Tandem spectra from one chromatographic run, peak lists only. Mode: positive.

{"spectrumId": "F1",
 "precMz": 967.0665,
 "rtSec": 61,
 "peaks": [[265.0794,8],[267.0540,6],[282.9041,9],[427.8945,5],[738.9641,9],[742.9031,6],[749.0054,9],[767.8860,7],[771.6749,6],[773.9959,6],[846.9849,8],[850.3030,8],[855.0569,9],[922.0083,100],[922.1799,13],[923.0153,31],[924.0137,10],[925.0690,8]]}

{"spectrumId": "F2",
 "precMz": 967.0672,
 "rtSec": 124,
 "peaks": [[135.0076,11],[244.0846,8],[377.2943,12],[429.4958,8],[431.8967,8],[470.9671,13],[664.0923,16],[698.2578,9],[698.9670,23],[701.6498,11],[712.9949,8],[817.9546,15],[921.7776,10],[922.0044,100],[923.0095,23],[923.0938,11],[924.0103,10],[927.4412,9]]}

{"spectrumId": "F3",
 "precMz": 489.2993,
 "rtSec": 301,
 "peaks": [[87.0434,20],[88.0720,20],[93.9211,18],[135.0768,30],[136.0581,17],[201.0882,19],[264.1093,17],[268.1303,19],[305.1891,18],[331.2138,19],[351.9613,19],[413.2771,41],[414.2790,20],[427.1217,18],[470.2995,18],[471.2912,17],[487.2627,20],[489.2997,100]]}

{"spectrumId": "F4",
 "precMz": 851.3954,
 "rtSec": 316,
 "peaks": [[135.0792,13],[245.0763,12],[263.7544,12],[267.1257,12],[288.1036,15],[435.2369,11],[436.2328,11],[437.0941,17],[437.1942,100],[438.1960,46],[594.0029,11],[596.0831,11],[665.9993,14],[694.7639,11],[699.5610,11],[755.3080,14],[808.0165,13],[809.0135,15]]}

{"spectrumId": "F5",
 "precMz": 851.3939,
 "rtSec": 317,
 "peaks": [[152.9916,9],[355.1497,10],[410.3278,9],[416.2190,8],[435.2451,11],[437.1938,100],[438.1943,16],[438.3734,12],[439.1936,14],[550.8834,11],[575.4732,9],[619.3433,9],[645.0114,10],[778.8593,10],[805.5120,9],[807.9863,15],[808.0400,9],[809.2341,9]]}

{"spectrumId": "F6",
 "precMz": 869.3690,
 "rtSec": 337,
 "peaks": [[140.0708,8],[172.1100,7],[189.1308,10],[197.1138,9],[237.1407,9],[296.1620,8],[331.0474,8],[343.9228,8],[395.1969,8],[437.1925,100],[438.1953,37],[439.2024,13],[453.1666,40],[454.1710,11],[529.0773,8],[628.1201,8],[650.9109,8],[841.0424,8]]}

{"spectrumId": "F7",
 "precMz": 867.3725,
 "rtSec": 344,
 "peaks": [[118.0936,14],[164.0775,13],[351.2495,15],[395.1456,14],[437.1926,27],[452.6523,14],[453.1639,100],[454.1754,30],[456.1707,18],[456.9151,18],[469.0749,17],[517.0620,14],[561.0963,16],[567.2057,13],[607.5812,18],[611.2026,13],[659.0046,14],[672.1069,14]]}

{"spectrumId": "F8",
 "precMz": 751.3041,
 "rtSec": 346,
 "peaks": [[135.0030,9],[135.0815,8],[163.0706,9],[206.1228,8],[209.1245,9],[210.1117,8],[219.1329,9],[302.1825,9],[319.2022,8],[337.1035,9],[431.0708,9],[437.1957,100],[437.2905,10],[438.1969,37],[439.1937,9],[457.9314,9],[652.0732,8],[655.6414,10]]}

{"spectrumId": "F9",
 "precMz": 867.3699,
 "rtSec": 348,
 "peaks": [[265.2511,17],[310.2905,16],[339.2389,13],[358.2432,14],[437.1944,40],[449.2611,16],[451.7723,13],[453.1674,100],[454.1761,50],[455.1642,21],[474.8184,13],[544.0928,15],[554.1541,13],[606.5676,16],[607.5662,13],[620.1796,14],[637.2753,13],[749.7511,17]]}

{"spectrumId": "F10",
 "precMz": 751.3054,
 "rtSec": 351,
 "peaks": [[191.0356,14],[308.9406,13],[322.8384,14],[335.1870,14],[337.1022,23],[337.2318,27],[338.0959,13],[339.1875,17],[417.1649,14],[437.1339,13],[437.1922,100],[438.1939,56],[439.1977,19],[453.1202,15],[455.2977,18],[476.9301,13],[508.8773,15],[616.9512,13]]}

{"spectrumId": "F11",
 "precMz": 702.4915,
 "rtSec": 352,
 "peaks": [[164.9213,6],[183.1483,6],[242.1596,6],[254.2342,5],[286.2740,11],[288.2543,5],[288.2876,100],[289.2971,12],[296.8740,6],[337.1002,5],[396.2212,7],[397.9718,5],[417.1890,6],[418.9123,5],[436.9716,7],[437.1959,12],[441.2062,5],[527.9805,6]]}

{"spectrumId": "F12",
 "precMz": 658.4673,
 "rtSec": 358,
 "peaks": [[142.9414,9],[164.9239,8],[218.0983,10],[221.1383,8],[239.0854,7],[240.9825,8],[242.8376,9],[244.2631,100],[245.2657,19],[246.2663,7],[263.2314,8],[303.0295,7],[329.2055,8],[345.2069,7],[354.9548,9],[359.1767,7],[437.1937,13],[638.3268,7]]}

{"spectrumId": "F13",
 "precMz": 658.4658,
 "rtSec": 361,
 "peaks": [[70.0051,13],[120.0828,9],[124.0867,11],[129.0995,21],[132.1039,10],[184.0723,10],[241.2358,12],[244.2627,100],[245.1136,8],[245.2652,23],[337.1006,9],[347.2303,10],[357.2056,10],[367.3794,9],[437.2001,20],[438.1916,14],[438.2861,9],[500.2422,11]]}

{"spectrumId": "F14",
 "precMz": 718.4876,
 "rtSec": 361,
 "peaks": [[155.0738,7],[184.0735,9],[203.0069,7],[229.1134,6],[280.8485,8],[282.2781,9],[304.2839,100],[305.2857,33],[306.2929,11],[307.2207,6],[416.9621,8],[437.1924,55],[438.1920,13],[493.6883,7],[507.7661,9],[516.9357,7],[588.9799,11],[631.6976,6]]}

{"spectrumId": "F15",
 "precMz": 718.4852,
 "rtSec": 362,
 "peaks": [[116.0696,8],[158.9118,8],[211.1415,8],[227.1378,8],[282.2764,15],[285.2930,8],[303.1367,7],[304.2861,100],[305.2869,25],[305.3487,11],[306.2890,8],[407.1879,7],[416.2113,8],[437.1906,43],[438.1950,15],[523.0457,7],[573.1151,7],[603.5360,7]]}

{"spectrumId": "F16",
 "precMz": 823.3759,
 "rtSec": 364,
 "peaks": [[82.9568,15],[86.0577,13],[184.0749,13],[282.2825,13],[339.2830,12],[379.0954,11],[385.2741,12],[397.3614,11],[408.1842,11],[408.2484,11],[417.1282,18],[437.1903,100],[438.1926,22],[439.2000,12],[450.9182,11],[542.3227,12],[580.5194,12],[706.3749,12]]}

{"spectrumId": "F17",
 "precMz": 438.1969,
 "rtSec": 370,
 "peaks": [[103.9706,8],[108.0866,9],[119.0819,9],[123.1188,11],[187.0019,10],[191.1785,9],[211.1559,10],[214.2289,11],[223.0817,9],[251.1598,11],[259.2732,10],[299.2558,9],[300.2695,15],[303.1236,37],[343.0940,10],[374.1423,13],[413.7049,10],[438.1947,100]]}

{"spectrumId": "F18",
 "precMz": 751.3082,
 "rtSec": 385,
 "peaks": [[184.0709,6],[186.0872,3],[239.7840,5],[303.1165,8],[335.1802,4],[337.1040,30],[337.1497,4],[337.2282,3],[338.1120,8],[339.2173,3],[340.0086,3],[407.3661,3],[435.2663,3],[437.1936,100],[438.1962,33],[439.1937,7],[553.7711,4],[569.8323,3]]}

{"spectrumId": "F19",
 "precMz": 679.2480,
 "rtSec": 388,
 "peaks": [[133.0630,11],[146.9836,17],[162.0748,10],[192.0261,11],[199.1089,11],[227.2039,13],[267.1193,10],[300.2920,11],[309.1715,11],[337.1045,40],[339.2867,10],[365.1340,100],[437.1888,20],[438.1822,10],[483.2480,20],[542.3183,23],[543.3174,11],[676.9140,9]]}

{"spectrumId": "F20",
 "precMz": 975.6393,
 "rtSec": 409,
 "peaks": [[140.0709,29],[227.1830,15],[409.0969,15],[459.1064,14],[478.3279,15],[480.3269,23],[496.3396,100],[497.3377,66],[497.3878,15],[518.3268,14],[522.3558,17],[544.3489,38],[545.3427,26],[546.3555,19],[561.4972,15],[630.6149,18],[838.4916,14],[954.7139,18]]}

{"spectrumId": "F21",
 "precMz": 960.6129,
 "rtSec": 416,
 "peaks": [[86.0947,9],[104.1086,12],[184.0716,19],[266.2753,8],[339.2905,14],[340.2963,11],[461.2599,8],[462.3017,8],[480.3048,50],[482.3596,65],[483.3621,9],[485.2604,9],[502.2923,11],[522.3547,100],[523.3567,25],[524.3668,11],[544.3389,10],[658.2776,11]]}

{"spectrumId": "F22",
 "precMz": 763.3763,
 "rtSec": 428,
 "peaks": [[86.0947,7],[133.0859,6],[138.0516,10],[184.0733,44],[186.0764,7],[271.0974,7],[291.2295,10],[297.2476,6],[321.1430,18],[322.1567,7],[365.1341,15],[366.1433,10],[405.2620,6],[420.1870,6],[421.2323,100],[422.2336,26],[423.2343,11],[479.3034,6]]}

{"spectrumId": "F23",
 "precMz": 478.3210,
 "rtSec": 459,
 "peaks": [[89.1049,4],[95.0864,4],[99.0799,4],[137.0268,5],[140.0732,4],[165.1385,5],[186.1114,4],[201.1672,4],[210.1145,5],[260.2376,5],[307.2241,4],[329.1995,9],[335.2238,4],[340.2932,4],[404.2080,4],[412.4082,4],[434.2591,5],[478.3215,100]]}

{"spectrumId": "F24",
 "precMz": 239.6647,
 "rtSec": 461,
 "peaks": [[99.0422,59],[105.0318,100],[106.0664,72],[107.0743,61],[123.1142,71],[129.0737,61],[137.0733,81],[142.1582,66],[143.0698,63],[165.1104,71],[182.0900,68],[189.0899,62],[195.9879,67],[196.0798,60],[196.1021,62],[204.1176,60],[218.1318,60],[236.1256,75]]}

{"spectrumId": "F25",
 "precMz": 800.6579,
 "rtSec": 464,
 "peaks": [[100.1155,4],[117.8972,4],[184.0732,100],[184.1026,5],[185.0779,5],[252.2699,4],[264.2699,26],[265.2747,4],[293.2143,4],[456.3678,4],[590.5847,5],[591.5834,5],[602.5840,21],[605.6074,6],[620.5952,11],[621.5988,4],[661.6027,8],[782.6297,6]]}

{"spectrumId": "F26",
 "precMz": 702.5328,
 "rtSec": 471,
 "peaks": [[184.0729,84],[185.0756,22],[267.2264,22],[309.2101,16],[322.1211,16],[326.2154,20],[343.1935,15],[350.2676,16],[363.3064,20],[404.2863,18],[561.3557,16],[563.5053,22],[564.5331,100],[565.5349,41],[606.5457,23],[659.2743,16],[664.4764,17],[700.4445,20]]}

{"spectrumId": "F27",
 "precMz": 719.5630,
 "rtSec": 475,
 "peaks": [[86.0947,12],[97.0269,5],[107.0909,5],[126.0698,5],[133.0870,5],[183.1028,5],[184.0724,100],[185.0743,10],[284.8838,4],[313.2709,4],[350.2695,6],[384.1401,5],[420.8762,5],[421.2477,4],[519.2027,4],[577.5204,15],[578.5228,7],[579.5213,5]]}

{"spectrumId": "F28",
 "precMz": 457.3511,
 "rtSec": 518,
 "peaks": [[86.0929,8],[95.0478,8],[109.0997,21],[118.0635,11],[118.0851,9],[156.0806,10],[158.1320,8],[171.1260,10],[174.1489,13],[182.8743,9],[249.2641,9],[255.1420,8],[287.3047,8],[307.3080,9],[319.2544,9],[325.3108,8],[454.4955,11],[457.3487,100]]}

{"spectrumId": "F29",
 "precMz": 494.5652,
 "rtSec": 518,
 "peaks": [[119.0830,9],[130.0513,9],[171.1780,12],[184.0719,9],[205.1539,9],[210.1436,12],[228.1999,10],[240.2706,9],[242.1755,12],[267.2364,11],[270.3118,10],[277.2691,10],[293.3096,12],[311.2618,9],[323.3534,10],[349.1074,9],[376.3549,13],[494.5663,100]]}

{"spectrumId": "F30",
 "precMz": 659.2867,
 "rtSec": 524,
 "peaks": [[107.0909,8],[139.1150,8],[204.0931,8],[291.1279,10],[319.2288,11],[377.2554,10],[377.2982,11],[393.0877,8],[394.0890,13],[527.1817,10],[581.2510,27],[582.2427,20],[583.2499,17],[600.4737,11],[638.3008,16],[639.3060,15],[640.3074,10],[659.2838,100]]}

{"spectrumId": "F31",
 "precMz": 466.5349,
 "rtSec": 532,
 "peaks": [[89.0599,8],[107.0457,7],[125.0719,8],[143.1437,8],[146.1031,8],[147.1172,7],[181.1178,8],[184.0752,12],[202.1639,7],[237.8610,8],[240.2367,8],[242.2497,7],[242.2865,8],[296.0944,7],[371.2379,7],[414.3121,7],[452.3426,7],[466.5346,100]]}

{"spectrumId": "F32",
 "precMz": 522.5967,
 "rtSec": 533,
 "peaks": [[85.1016,5],[109.0997,7],[131.1189,6],[168.0558,6],[168.1177,6],[184.0729,17],[251.1034,5],[267.1194,6],[270.3200,6],[283.2719,6],[285.3068,5],[286.2343,5],[306.2531,6],[309.2031,5],[341.3036,5],[352.3461,5],[357.2059,5],[522.5973,100]]}

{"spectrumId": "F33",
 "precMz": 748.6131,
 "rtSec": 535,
 "peaks": [[109.1002,5],[125.0019,7],[131.0916,5],[184.0727,100],[185.0773,13],[186.0786,6],[245.2321,5],[249.1417,4],[265.2563,5],[385.2707,10],[389.3074,5],[604.5287,8],[605.5497,22],[606.5482,9],[607.5482,7],[609.5403,4],[746.5994,6],[748.6204,8]]}

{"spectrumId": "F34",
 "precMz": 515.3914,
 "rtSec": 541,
 "peaks": [[119.1090,8],[132.0880,11],[162.1608,10],[165.1002,8],[177.0769,9],[178.0198,8],[193.9314,8],[240.2335,7],[255.1608,7],[256.2653,7],[293.2073,8],[300.2437,7],[334.3035,8],[355.1986,8],[377.3193,8],[394.3302,8],[474.0695,10],[515.3916,100]]}

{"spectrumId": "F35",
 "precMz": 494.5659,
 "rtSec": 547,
 "peaks": [[109.1018,3],[184.0738,9],[196.1386,3],[203.1119,3],[238.2498,4],[239.1412,3],[242.2818,4],[250.2504,5],[254.2840,5],[264.2703,4],[270.3147,4],[291.9224,3],[365.7699,4],[374.3531,4],[465.4349,5],[466.4429,4],[478.4299,3],[494.5651,100]]}

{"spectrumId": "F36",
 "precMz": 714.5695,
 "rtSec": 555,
 "peaks": [[133.0846,26],[138.1367,13],[179.1434,11],[183.2104,33],[184.0718,66],[186.0789,11],[226.1892,11],[267.2719,12],[286.3080,13],[308.2970,15],[338.2768,19],[347.2933,17],[358.0928,12],[394.2454,12],[575.4988,43],[577.5184,100],[578.5172,16],[675.2670,14]]}

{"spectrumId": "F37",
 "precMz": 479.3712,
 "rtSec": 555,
 "peaks": [[101.0725,46],[140.0700,51],[151.1507,48],[226.2537,36],[254.2843,74],[258.2753,51],[277.2722,37],[281.1984,36],[282.3180,37],[296.3290,37],[337.2702,39],[403.3196,37],[404.3742,66],[419.3453,70],[435.4027,39],[464.5192,72],[476.3358,44],[479.3664,100]]}

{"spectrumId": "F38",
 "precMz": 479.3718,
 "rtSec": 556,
 "peaks": [[105.0334,45],[119.0829,49],[156.9782,53],[181.1310,45],[213.0900,44],[221.1946,38],[226.0756,40],[226.2550,39],[240.2704,38],[256.1111,40],[258.2807,75],[280.1493,39],[351.2050,40],[385.3213,41],[419.3539,66],[464.5159,88],[477.3476,60],[479.3684,100]]}

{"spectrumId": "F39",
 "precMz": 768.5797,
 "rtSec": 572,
 "peaks": [[59.0100,8],[138.0526,7],[184.0734,100],[185.0750,6],[203.1797,6],[204.0874,7],[264.2648,9],[339.2870,9],[341.2997,6],[419.3115,9],[444.3704,8],[603.5119,7],[625.5164,9],[626.5156,13],[627.5303,19],[628.5303,14],[629.5404,8],[768.5833,11]]}

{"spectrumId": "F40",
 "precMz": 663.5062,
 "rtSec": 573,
 "peaks": [[123.1147,9],[133.0904,8],[135.1140,11],[184.0716,11],[203.0919,9],[205.1111,10],[213.2062,9],[236.1197,9],[264.2656,13],[282.2813,14],[353.2982,17],[502.4947,13],[522.4880,100],[523.4831,45],[524.5065,21],[525.5052,12],[556.6093,9],[660.6371,11]]}

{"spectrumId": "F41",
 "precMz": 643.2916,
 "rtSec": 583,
 "peaks": [[87.0454,11],[101.0750,10],[104.0802,10],[109.1018,11],[110.0736,11],[118.0877,10],[123.1188,12],[126.0743,12],[136.0641,14],[184.1048,11],[187.1136,11],[190.1165,11],[307.2244,14],[455.1184,13],[456.4018,11],[508.5327,14],[623.2980,12],[643.2899,100]]}

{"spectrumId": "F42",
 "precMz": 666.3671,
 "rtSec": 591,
 "peaks": [[193.0412,7],[223.0508,19],[243.1756,9],[264.2680,25],[271.2022,16],[279.1136,15],[282.2778,10],[335.1745,21],[336.1761,10],[509.1843,34],[510.1919,22],[522.4866,9],[565.2499,21],[566.2545,7],[567.2534,7],[621.3083,100],[622.3138,29],[623.3135,12]]}

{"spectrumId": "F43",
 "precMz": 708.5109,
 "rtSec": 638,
 "peaks": [[184.0740,24],[495.2650,52],[496.2662,11],[497.2733,5],[551.3270,91],[552.3327,28],[553.3326,6],[565.5554,5],[607.3906,100],[607.4670,4],[608.3931,49],[609.3999,11],[610.4540,5],[663.4526,82],[663.5520,6],[664.4547,46],[665.4609,18],[708.5146,5]]}

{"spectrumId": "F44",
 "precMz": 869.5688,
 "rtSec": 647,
 "peaks": [[132.1040,6],[150.0643,14],[165.1131,22],[184.0762,9],[189.1147,6],[191.0880,5],[204.1226,8],[205.0791,7],[205.1709,8],[207.1218,100],[208.1075,24],[209.1053,8],[210.1023,8],[252.0146,8],[264.2666,6],[374.2082,6],[419.3810,7],[775.4244,7]]}

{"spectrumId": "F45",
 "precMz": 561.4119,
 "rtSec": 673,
 "peaks": [[86.0947,18],[101.0704,28],[124.0855,19],[132.1040,16],[281.2942,17],[282.2789,100],[299.3054,16],[307.3135,16],[308.2971,57],[310.3129,24],[325.3253,36],[327.3336,25],[501.3946,26],[503.4373,37],[504.4512,22],[559.4379,20],[559.5024,18],[561.4127,22]]}

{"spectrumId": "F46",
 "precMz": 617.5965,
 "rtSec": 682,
 "peaks": [[124.0848,41],[266.2169,18],[271.2406,17],[286.3081,20],[307.3087,18],[308.2927,100],[309.2975,29],[325.3187,23],[326.3184,20],[335.3412,20],[336.3271,68],[337.3282,35],[353.3518,35],[354.3515,19],[569.5079,17],[614.5623,34],[615.5254,21],[615.5414,21]]}

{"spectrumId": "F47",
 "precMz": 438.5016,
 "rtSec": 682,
 "peaks": [[81.0686,15],[96.0796,13],[116.0783,13],[121.1023,14],[141.1316,16],[152.0858,12],[191.1127,12],[201.1673,13],[207.1745,15],[214.2523,18],[228.0887,16],[240.2304,14],[242.2929,14],[244.2679,12],[311.2336,14],[335.2055,14],[436.3892,30],[438.5004,100]]}

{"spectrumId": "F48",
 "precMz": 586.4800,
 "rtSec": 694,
 "peaks": [[105.0701,1],[109.1017,1],[132.1013,1],[249.2545,1],[254.2853,1],[307.3090,10],[308.2946,26],[309.2964,4],[310.3103,2],[325.3207,8],[334.1985,3],[444.3443,1],[471.3801,1],[521.4720,1],[583.5932,2],[584.4637,1],[584.6157,2],[586.4808,100]]}

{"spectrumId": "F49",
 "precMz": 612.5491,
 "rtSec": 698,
 "peaks": [[97.0974,35],[132.1077,43],[175.1486,40],[205.1053,44],[213.1132,46],[282.3094,35],[287.3146,36],[306.2807,54],[311.2910,36],[323.3067,48],[345.3586,53],[419.8083,35],[447.2160,36],[493.5534,39],[536.5938,35],[559.4453,37],[610.4739,41],[612.5507,100]]}

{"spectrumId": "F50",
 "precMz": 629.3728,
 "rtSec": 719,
 "peaks": [[109.1017,16],[165.1640,9],[191.1840,11],[208.2285,10],[220.2052,10],[299.0667,12],[324.3331,10],[363.3138,9],[388.3546,10],[423.3793,9],[441.2163,11],[459.3573,11],[496.5453,10],[587.4592,9],[589.5441,10],[626.5253,12],[627.5627,13],[629.3728,100]]}

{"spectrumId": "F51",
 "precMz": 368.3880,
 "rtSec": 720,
 "peaks": [[88.0759,17],[97.1033,22],[102.0922,22],[111.0789,16],[114.0908,16],[121.1023,23],[161.1384,18],[172.0815,16],[201.1645,15],[207.2145,17],[213.1103,28],[219.2213,15],[227.1769,16],[238.1184,18],[261.1492,17],[307.2939,16],[324.3234,19],[368.3852,100]]}

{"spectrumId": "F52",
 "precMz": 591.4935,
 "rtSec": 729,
 "peaks": [[139.1103,17],[145.0741,19],[249.2545,20],[262.2518,27],[308.2939,100],[308.3645,20],[309.2968,24],[310.3029,20],[311.3563,18],[325.2217,20],[333.2503,19],[529.4214,20],[530.4258,23],[531.4749,38],[532.4665,22],[543.4122,20],[589.4548,45],[591.4939,72]]}

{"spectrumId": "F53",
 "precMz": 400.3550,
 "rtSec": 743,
 "peaks": [[95.0379,8],[101.0603,10],[134.1105,9],[152.1493,11],[165.1256,8],[169.8823,9],[189.1665,9],[212.1970,10],[218.1011,9],[258.1859,10],[259.1892,16],[295.1571,9],[310.2240,9],[310.3045,9],[340.3342,8],[353.2950,8],[379.3159,9],[400.3565,100]]}

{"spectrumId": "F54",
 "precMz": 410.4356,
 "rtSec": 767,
 "peaks": [[84.0834,25],[96.0719,24],[98.0853,26],[100.0758,29],[101.0717,30],[125.0587,23],[147.1021,28],[158.1557,45],[184.0726,23],[186.1009,22],[200.2017,22],[215.1935,30],[242.2776,32],[252.1126,24],[254.1208,22],[283.1288,24],[332.3008,27],[410.4356,100]]}

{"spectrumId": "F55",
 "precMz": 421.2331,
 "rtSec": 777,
 "peaks": [[95.0807,54],[100.0737,40],[102.0906,41],[111.0769,45],[114.0569,40],[153.0901,37],[171.1390,49],[200.1997,100],[228.2324,90],[228.2689,44],[238.2505,39],[283.1821,37],[321.1455,41],[350.9594,40],[363.1703,35],[377.2290,39],[419.2812,47],[419.4299,40]]}

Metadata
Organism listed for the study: Pseudomonas aeruginosa group
Mass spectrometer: maXis
Run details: material: sputum culture in artificial CF medium; setting: pH 6; health: cystic fibrosis
Study: WinCF pH Experiments
Repository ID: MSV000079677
